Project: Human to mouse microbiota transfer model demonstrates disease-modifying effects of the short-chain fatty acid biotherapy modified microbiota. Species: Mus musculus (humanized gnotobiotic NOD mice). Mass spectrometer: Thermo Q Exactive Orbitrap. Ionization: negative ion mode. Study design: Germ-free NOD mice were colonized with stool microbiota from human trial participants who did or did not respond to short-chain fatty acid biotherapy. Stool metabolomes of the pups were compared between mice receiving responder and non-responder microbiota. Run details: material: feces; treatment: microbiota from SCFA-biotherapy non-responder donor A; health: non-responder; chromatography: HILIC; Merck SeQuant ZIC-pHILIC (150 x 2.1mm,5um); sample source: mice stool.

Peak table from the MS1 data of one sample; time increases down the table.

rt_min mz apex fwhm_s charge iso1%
8.87 181.0505 1.8e6 15 1 13
8.87 219.0510 9.5e5 36 - -
8.87 230.0661 6.6e5 40 - -
8.87 341.1342 4.7e5 68 - -
8.87 409.1178 4.3e5 25 - -
8.87 355.1495 4.2e5 52 - -
8.87 222.0970 3.9e5 15 - -
8.87 161.0346 3.7e5 14 - -
8.87 182.9969 2.8e5 5 - -
8.87 227.1037 2.2e5 17 - -
8.87 137.0608 2.2e5 25 - -
8.88 283.1415 7.6e5 20 - -
8.88 486.2095 5.5e5 55 - -
8.88 211.0811 3.7e5 34 - -
8.88 213.1244 2.4e5 18 - -
8.90 351.0389 4.1e5 32 - -
8.90 308.0786 4.1e5 15 - -
8.90 161.0637 3.1e5 9 - -
8.91 255.0986 2.1e6 16 1 12
8.91 202.0290 8.8e5 17 - -
8.91 99.0450 8.4e5 21 - -
8.91 236.0786 5.3e5 18 - -
8.91 121.0406 4.8e5 18 - -
8.91 421.1607 3.6e5 44 - -
8.91 593.1499 2.9e5 23 - -
8.91 376.1030 2.5e5 27 - -
8.91 465.1512 2.3e5 11 - -
8.93 298.1061 1.3e6 50 - -
8.93 282.1105 7.4e5 66 - -
8.93 281.0662 7.0e5 20 - -
8.93 195.0886 5.8e5 15 - -
8.93 357.1192 4.6e5 41 - -
8.93 449.1076 4.1e5 19 - -
8.93 207.0664 3.2e5 40 - -
8.93 315.1210 2.6e5 9 - -
8.93 184.0698 2.2e5 12 - -
8.94 304.0822 3.5e5 29 - -
8.94 390.1051 3.3e5 14 - -
8.94 415.1240 2.8e5 51 - -
8.94 190.0622 2.6e5 15 - -
8.94 227.0124 2.6e5 15 - -
8.94 388.1718 2.6e5 27 - -
8.96 193.0175 1.3e6 20 - -
8.96 397.1614 3.4e5 35 - -
8.96 371.0976 3.3e5 56 - -
8.96 158.0176 2.7e5 8 - -
8.96 257.0786 2.3e5 19 - -
8.97 266.0668 1.1e6 20 - -
8.97 346.1142 6.8e5 17 - -
8.97 318.0660 4.4e5 22 - -
8.97 345.1174 3.2e5 40 - -
8.97 372.1291 2.9e5 34 - -
8.97 143.0713 2.7e5 25 - -
8.99 147.0662 2.1e6 45 - -
8.99 183.0662 2.1e6 17 - -
8.99 174.0409 7.2e5 36 - -
8.99 144.0302 6.5e5 20 - -
8.99 404.1752 3.9e5 53 - -
8.99 637.1396 2.8e5 17 - -
8.99 204.0416 2.5e5 16 - -
9.00 382.1618 1.9e6 25 1 19
9.00 177.0769 5.0e5 44 - -
9.00 109.0293 4.5e5 28 - -
9.00 334.1410 3.0e5 15 - -
9.00 301.0515 2.2e5 11 - -
9.02 267.1102 7.7e5 17 - -
9.02 145.0658 5.3e5 15 - -
9.02 368.0987 4.0e5 46 - -
9.02 290.1139 3.7e5 15 - -
9.02 150.0422 3.5e5 21 - -
9.02 365.1468 2.9e5 21 - -
9.02 276.0870 2.7e5 46 - -
9.02 229.0361 2.5e5 25 - -
9.02 407.1316 2.4e5 7 - -
9.03 344.1062 3.2e5 28 - -
9.03 377.1039 2.5e5 8 - -
9.03 432.1498 2.3e5 18 - -
9.05 153.0669 3.0e5 27 - -
9.05 288.0816 2.7e5 36 - -
9.06 229.0984 6.7e5 21 - -
9.06 209.0566 3.1e5 24 - -
9.08 129.0193 1.3e6 17 - -
9.09 228.0335 1.5e6 21 - -
9.09 243.0877 1.2e6 36 - -
9.09 130.0509 1.0e6 35 - -
9.09 232.1187 6.2e5 17 - -
9.09 389.2222 2.9e5 19 - -
9.09 228.1352 2.9e5 14 - -
9.09 294.1461 2.2e5 12 - -
9.11 207.0873 1.1e6 28 - -
9.11 261.1093 8.3e5 27 - -
9.11 232.0285 3.9e5 61 - -
9.11 229.1193 2.5e5 15 - -
9.13 343.1029 1.6e6 39 - -
9.13 330.1160 9.5e5 26 2 30
9.13 222.0780 4.4e5 24 - -
9.13 209.0818 3.8e5 17 - -
9.14 148.0768 1.4e6 16 - -
9.14 283.0641 7.5e5 15 - -
9.14 297.0365 7.0e5 19 - -
9.14 567.1348 6.4e5 35 - -
9.14 314.1236 6.0e5 42 - -
9.14 374.1572 3.7e5 55 - -
9.14 258.0617 3.1e5 34 - -
9.14 333.0284 2.6e5 16 - -
9.14 140.0353 2.3e5 36 - -
9.14 218.0754 2.2e5 22 - -
9.16 234.0625 1.4e6 15 - -
9.16 155.0350 9.4e5 35 - -
9.16 120.0455 6.9e5 16 - -
9.17 211.0282 1.2e6 16 - -
9.17 256.1303 6.7e5 19 - -
9.17 156.0302 6.6e5 17 - -
9.17 437.1558 5.2e5 29 - -
9.17 247.0282 3.8e5 15 - -
9.17 219.1754 2.4e5 33 - -
9.17 269.4618 2.2e5 4 - -
9.19 213.0406 8.3e5 50 - -
9.19 221.0128 3.5e5 16 - -
9.19 112.0528 2.5e5 20 - -
9.20 178.0179 1.1e6 15 - -
9.20 144.0666 7.4e5 54 - -
9.20 151.0400 5.7e5 23 - -
9.20 317.0865 2.6e5 53 - -
9.20 228.0513 2.5e5 38 - -
9.20 284.1258 2.4e5 15 - -
9.20 386.1145 2.3e5 19 - -
9.22 191.0561 2.3e6 26 - -
9.22 206.0484 1.7e6 48 - -
9.22 266.1032 1.2e6 39 - -
9.22 307.0500 9.1e5 16 - -
9.22 169.0618 8.4e5 38 - -
9.22 205.0354 5.5e5 19 - -
9.22 178.0873 5.3e5 15 - -
9.22 403.1251 4.7e5 55 - -
9.22 174.0557 3.9e5 16 - -
9.22 141.0193 3.2e5 35 - -
9.22 537.1239 3.0e5 17 - -
9.22 351.1558 2.3e5 24 - -
9.23 303.0728 1.2e6 36 - -
9.23 291.0540 3.9e5 15 - -
9.23 263.0345 2.9e5 12 - -
9.23 287.1496 2.4e5 5 - -
9.23 382.1137 2.3e5 25 - -
9.25 167.0020 5.3e5 13 - -
9.25 404.1969 5.2e5 16 - -
9.25 455.1405 4.0e5 26 - -
9.25 344.1824 3.5e5 45 - -
9.25 360.1276 3.3e5 38 - -
9.25 349.1400 3.2e5 24 - -
9.25 112.0404 2.9e5 49 - -
9.25 253.0360 2.8e5 11 - -
9.25 268.0591 2.7e5 13 - -
9.25 500.3085 2.5e5 20 - -
9.26 371.2185 9.3e5 72 - -
9.26 387.1409 5.6e5 59 - -
9.26 390.0497 4.7e5 17 - -
9.26 251.0231 4.6e5 16 - -
9.26 238.1085 2.9e5 46 - -
9.26 377.1557 2.7e5 34 - -
9.26 162.0772 2.3e5 19 - -
9.26 402.1392 2.3e5 10 - -
9.28 135.0563 4.5e5 17 - -
9.28 321.0823 4.2e5 24 - -
9.28 372.1293 2.6e5 9 - -
9.28 323.0972 2.5e5 9 - -
9.29 236.1039 1.2e6 17 - -
9.29 210.0408 7.6e5 16 - -
9.29 185.1057 4.8e5 22 - -
9.29 222.9740 4.8e5 12 - -
9.29 187.0490 4.5e5 15 - -
9.29 281.1141 4.2e5 103 - -
9.31 235.0701 2.0e6 17 - -
9.31 184.0615 1.8e6 19 - -
9.31 182.0459 1.3e6 19 - -
9.31 267.0974 6.4e5 18 - -
9.31 191.0826 4.9e5 17 - -
9.31 147.0569 4.5e5 33 - -
9.31 151.0513 3.6e5 17 - -
9.31 204.0332 3.5e5 56 - -
9.31 598.1480 3.3e5 39 - -
9.31 205.0603 3.0e5 22 - -
9.31 385.2565 2.6e5 29 - -
9.31 334.1407 2.5e5 24 - -
9.31 369.0493 2.3e5 6 - -
9.32 347.1247 6.3e5 23 - -
9.32 239.1036 5.8e5 22 - -
9.32 195.0774 4.9e5 32 - -
9.32 137.0356 2.4e5 29 - -
9.34 179.0462 1.8e6 21 - -
9.34 190.0179 1.3e6 17 - -
9.34 223.0640 1.2e6 28 - -
9.34 150.0559 6.9e5 23 - -
9.34 205.0176 2.4e5 10 - -
9.34 407.1564 2.3e5 11 - -
9.35 370.1138 5.2e5 19 - -
9.35 335.0607 2.9e5 15 - -
9.35 358.1503 2.9e5 57 - -
9.35 677.4958 2.3e5 10 - -
9.35 223.0280 2.3e5 16 - -
